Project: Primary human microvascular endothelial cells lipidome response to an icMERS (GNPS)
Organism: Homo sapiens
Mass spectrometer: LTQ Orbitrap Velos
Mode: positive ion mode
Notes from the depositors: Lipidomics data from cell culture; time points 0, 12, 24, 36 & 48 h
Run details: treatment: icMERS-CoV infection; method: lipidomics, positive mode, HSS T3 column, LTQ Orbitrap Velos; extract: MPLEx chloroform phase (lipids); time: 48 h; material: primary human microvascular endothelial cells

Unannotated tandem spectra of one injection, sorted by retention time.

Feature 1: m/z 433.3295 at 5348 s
m/z (Th) | I(rel) [%]
---: | ---:
289.104 | 100
275.153 | 93
141.135 | 72
127.080 | 70
307.283 | 33
293.138 | 32
149.066 | 25
415.347 | 6
273.931 | 5
323.168 | 5
320.927 | 5
416.343 | 4

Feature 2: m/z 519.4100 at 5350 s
m/z (Th) | I(rel) [%]
---: | ---:
501.567 | 100
461.325 | 32
502.398 | 31
434.186 | 26
459.446 | 24
503.298 | 20
462.340 | 19
403.473 | 18
179.065 | 18
435.447 | 17
422.363 | 17
483.433 | 17
359.040 | 17
404.191 | 16
425.502 | 14
379.380 | 14
223.104 | 14
313.117 | 13

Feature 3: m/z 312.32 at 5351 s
m/z (Th) | I(rel) [%]
---: | ---:
227.083 | 100
294.276 | 74
252.190 | 72
295.267 | 53
239.195 | 35
285.310 | 32
255.249 | 23
284.285 | 21
267.260 | 20
249.002 | 19
194.073 | 19
149.021 | 14
219.191 | 14
81.007 | 13
185.211 | 12
82.914 | 11
157.180 | 11
270.290 | 9

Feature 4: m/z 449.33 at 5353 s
m/z (Th) | I(rel) [%]
---: | ---:
291.240 | 100
141.112 | 78
290.214 | 77
309.234 | 38
289.271 | 33
431.519 | 21
308.236 | 21
151.094 | 14
149.066 | 13
432.919 | 9
288.189 | 8
150.158 | 6
352.186 | 6
389.151 | 6
263.267 | 4
393.271 | 4

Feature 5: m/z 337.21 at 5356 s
m/z (Th) | I(rel) [%]
---: | ---:
319.246 | 100
279.084 | 39
225.278 | 29
140.156 | 16
320.302 | 14
295.311 | 12
259.273 | 12
309.008 | 11
262.956 | 10
292.188 | 9
280.072 | 9
252.012 | 8
276.033 | 8
253.012 | 7
151.160 | 6
162.040 | 6
223.196 | 5
301.010 | 5

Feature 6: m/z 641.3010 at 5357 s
m/z (Th) | I(rel) [%]
---: | ---:
624.161 | 100
267.191 | 39
339.932 | 17
622.608 | 7
321.322 | 6

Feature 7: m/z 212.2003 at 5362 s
m/z (Th) | I(rel) [%]
---: | ---:
141.179 | 100
155.171 | 46
152.140 | 43
194.166 | 39
58.041 | 35
195.202 | 32
170.955 | 24
179.232 | 21
153.166 | 15
142.189 | 13
169.145 | 10
138.059 | 10
137.149 | 7
170.034 | 5
81.095 | 5

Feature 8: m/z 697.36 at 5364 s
m/z (Th) | I(rel) [%]
---: | ---:
680.207 | 100
323.335 | 78
340.025 | 34
305.284 | 22
311.311 | 12
580.763 | 10
678.628 | 10
667.681 | 6
312.376 | 5
469.318 | 5

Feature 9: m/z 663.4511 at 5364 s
m/z (Th) | I(rel) [%]
---: | ---:
495.264 | 100
551.327 | 59
607.389 | 14
439.202 | 14

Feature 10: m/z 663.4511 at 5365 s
m/z (Th) | I(rel) [%]
---: | ---:
607.420 | 100
551.322 | 16
646.756 | 6

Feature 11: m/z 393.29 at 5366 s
m/z (Th) | I(rel) [%]
---: | ---:
376.259 | 100
281.173 | 57
150.073 | 52
280.235 | 45
113.096 | 42
149.121 | 40
375.360 | 38
151.132 | 23
263.028 | 16
168.021 | 15
262.051 | 12
335.251 | 11
308.890 | 10
167.085 | 9
239.232 | 9
169.215 | 9
333.192 | 8
155.060 | 7

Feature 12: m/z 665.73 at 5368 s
m/z (Th) | I(rel) [%]
---: | ---:
647.786 | 100
609.411 | 83
648.768 | 47
608.374 | 19
353.413 | 18
352.371 | 15
646.888 | 11
630.567 | 9
553.426 | 9
311.356 | 7
610.353 | 6
605.614 | 5

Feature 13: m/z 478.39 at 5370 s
m/z (Th) | I(rel) [%]
---: | ---:
419.851 | 100
360.838 | 29
322.913 | 20
304.904 | 20
167.993 | 7
263.899 | 5
418.858 | 5
102.127 | 4

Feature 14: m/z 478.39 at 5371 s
m/z (Th) | I(rel) [%]
---: | ---:
460.382 | 100
461.384 | 60
418.301 | 33
419.159 | 32
441.159 | 25
433.532 | 22
420.042 | 21
168.140 | 20
436.705 | 17
393.266 | 16
347.282 | 15
435.362 | 11
318.345 | 10
125.149 | 9
352.304 | 9
391.353 | 9
442.527 | 8
394.191 | 8

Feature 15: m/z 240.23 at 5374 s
m/z (Th) | I(rel) [%]
---: | ---:
182.100 | 100
181.156 | 95
180.229 | 91
223.198 | 65
194.210 | 62
222.211 | 54
86.121 | 19
208.189 | 17
166.175 | 13
205.099 | 11
164.208 | 8
196.024 | 8
170.220 | 7
212.039 | 7

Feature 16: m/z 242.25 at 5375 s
m/z (Th) | I(rel) [%]
---: | ---:
181.990 | 100
183.142 | 48
143.166 | 38
224.240 | 35
101.130 | 27
225.213 | 21
199.967 | 13

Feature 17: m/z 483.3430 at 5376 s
m/z (Th) | I(rel) [%]
---: | ---:
466.390 | 100
329.010 | 57
465.430 | 47
343.257 | 23
398.475 | 19
344.254 | 18
475.117 | 17
284.253 | 15
424.056 | 14
411.312 | 14
353.303 | 13
171.190 | 13
227.125 | 13
426.273 | 13
374.412 | 12
281.293 | 10
423.287 | 9
239.253 | 9

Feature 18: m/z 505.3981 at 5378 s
m/z (Th) | I(rel) [%]
---: | ---:
487.401 | 100
488.362 | 44
447.299 | 39
461.285 | 39
462.202 | 38
476.114 | 33
336.279 | 27
309.358 | 25
420.139 | 23
251.098 | 22
341.144 | 22
368.960 | 21
361.146 | 19
420.786 | 17
249.186 | 16
489.094 | 16
435.725 | 16
497.164 | 14

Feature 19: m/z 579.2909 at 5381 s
m/z (Th) | I(rel) [%]
---: | ---:
301.119 | 100
562.658 | 12

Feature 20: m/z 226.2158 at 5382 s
m/z (Th) | I(rel) [%]
---: | ---:
208.232 | 100
180.164 | 78
209.122 | 76
166.132 | 75
58.068 | 40
226.213 | 38
72.052 | 38
152.201 | 35
185.034 | 33
184.121 | 21
142.116 | 20
181.234 | 18
194.249 | 11
130.043 | 7
155.143 | 7
127.122 | 6
186.212 | 6
153.063 | 6

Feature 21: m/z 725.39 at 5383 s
m/z (Th) | I(rel) [%]
---: | ---:
608.812 | 100
351.418 | 68
708.544 | 58
707.594 | 40
340.010 | 34
666.579 | 34
627.718 | 30
542.618 | 11
580.659 | 11
665.769 | 10
362.296 | 9
292.329 | 8
667.508 | 7
509.410 | 6
640.067 | 5
335.047 | 5
271.242 | 4
578.498 | 4

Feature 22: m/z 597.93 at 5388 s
m/z (Th) | I(rel) [%]
---: | ---:
580.644 | 100
581.519 | 97
579.785 | 71
538.309 | 49
513.421 | 42
539.417 | 40
416.117 | 30
571.543 | 30
540.609 | 27
523.471 | 26
354.176 | 21
412.265 | 21
512.503 | 21
510.560 | 20
524.650 | 20
563.569 | 19
509.554 | 19
520.125 | 18

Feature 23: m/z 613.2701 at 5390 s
m/z (Th) | I(rel) [%]
---: | ---:
596.175 | 100
239.273 | 32
340.048 | 16
555.617 | 14
357.155 | 10
358.169 | 9
356.234 | 8
594.926 | 7
597.315 | 5

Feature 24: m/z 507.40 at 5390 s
m/z (Th) | I(rel) [%]
---: | ---:
243.016 | 100
238.986 | 92
461.983 | 90
496.685 | 88
191.105 | 86
225.004 | 75
402.369 | 71
387.677 | 70
302.270 | 68
96.113 | 67
269.157 | 65

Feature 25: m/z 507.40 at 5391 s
m/z (Th) | I(rel) [%]
---: | ---:
448.301 | 100
395.082 | 86
447.387 | 81
167.951 | 57
489.371 | 48
490.477 | 43
251.113 | 33
423.092 | 32
268.174 | 31
449.203 | 29
326.126 | 28
355.256 | 23
471.552 | 23
293.288 | 20
450.509 | 20
167.104 | 18
359.161 | 18
395.919 | 17

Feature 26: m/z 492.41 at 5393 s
m/z (Th) | I(rel) [%]
---: | ---:
447.386 | 100
475.268 | 86
474.385 | 65
434.431 | 52
484.016 | 43
406.803 | 41
270.291 | 35
357.164 | 30
381.405 | 25
477.005 | 20
433.282 | 20
307.253 | 17
432.205 | 16
393.116 | 15
223.022 | 15
456.454 | 14
359.181 | 14
279.296 | 14

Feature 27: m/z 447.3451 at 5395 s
m/z (Th) | I(rel) [%]
---: | ---:
289.103 | 100
141.145 | 81
307.195 | 34
85.122 | 29
99.088 | 19
148.978 | 6

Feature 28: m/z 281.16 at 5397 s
m/z (Th) | I(rel) [%]
---: | ---:
150.026 | 100
151.028 | 96
149.023 | 78
266.804 | 17
208.077 | 15
242.238 | 14
265.017 | 13
205.071 | 12
120.119 | 11
222.926 | 11

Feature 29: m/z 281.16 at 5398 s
m/z (Th) | I(rel) [%]
---: | ---:
207.132 | 100
206.119 | 46
205.107 | 15
149.016 | 13
151.062 | 11
264.262 | 9
150.080 | 8
245.241 | 4

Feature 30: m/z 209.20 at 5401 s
m/z (Th) | I(rel) [%]
---: | ---:
149.063 | 100
191.010 | 89
167.020 | 61
182.186 | 7

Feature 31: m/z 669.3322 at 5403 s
m/z (Th) | I(rel) [%]
---: | ---:
295.223 | 100
652.365 | 99
651.600 | 45
550.851 | 41
340.093 | 39
534.950 | 19
277.320 | 16
609.871 | 15
436.175 | 15
552.775 | 15
566.842 | 11
311.365 | 10
283.322 | 8
611.436 | 6
650.520 | 6
613.552 | 5
584.300 | 5
606.635 | 5

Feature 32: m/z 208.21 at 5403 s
m/z (Th) | I(rel) [%]
---: | ---:
208.206 | 100
208.169 | 22
208.137 | 1
208.246 | 1

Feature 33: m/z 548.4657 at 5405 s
m/z (Th) | I(rel) [%]
---: | ---:
531.495 | 100
530.443 | 82
490.246 | 29
463.335 | 20
540.074 | 19
519.430 | 16
447.237 | 16
409.178 | 16
489.432 | 15
541.035 | 15
306.080 | 15
313.363 | 14
504.386 | 13
345.150 | 12
513.147 | 12
342.232 | 12
474.341 | 11
323.066 | 11

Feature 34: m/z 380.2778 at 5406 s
m/z (Th) | I(rel) [%]
---: | ---:
362.304 | 100
363.234 | 82
351.387 | 21
268.232 | 20
339.101 | 17
296.354 | 17
303.030 | 17
294.059 | 16
309.340 | 13
320.190 | 12
364.197 | 12
334.373 | 11
248.189 | 11
325.201 | 10
235.197 | 9
108.010 | 9
196.143 | 9
192.215 | 8

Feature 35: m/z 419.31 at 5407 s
m/z (Th) | I(rel) [%]
---: | ---:
275.097 | 100
127.079 | 81
113.104 | 26
293.082 | 26
261.124 | 23
360.949 | 22
289.120 | 22
141.177 | 19
149.055 | 14
363.291 | 14
401.319 | 13
378.172 | 10
335.126 | 8
360.098 | 8
279.132 | 6
359.236 | 5
375.389 | 5
402.331 | 5
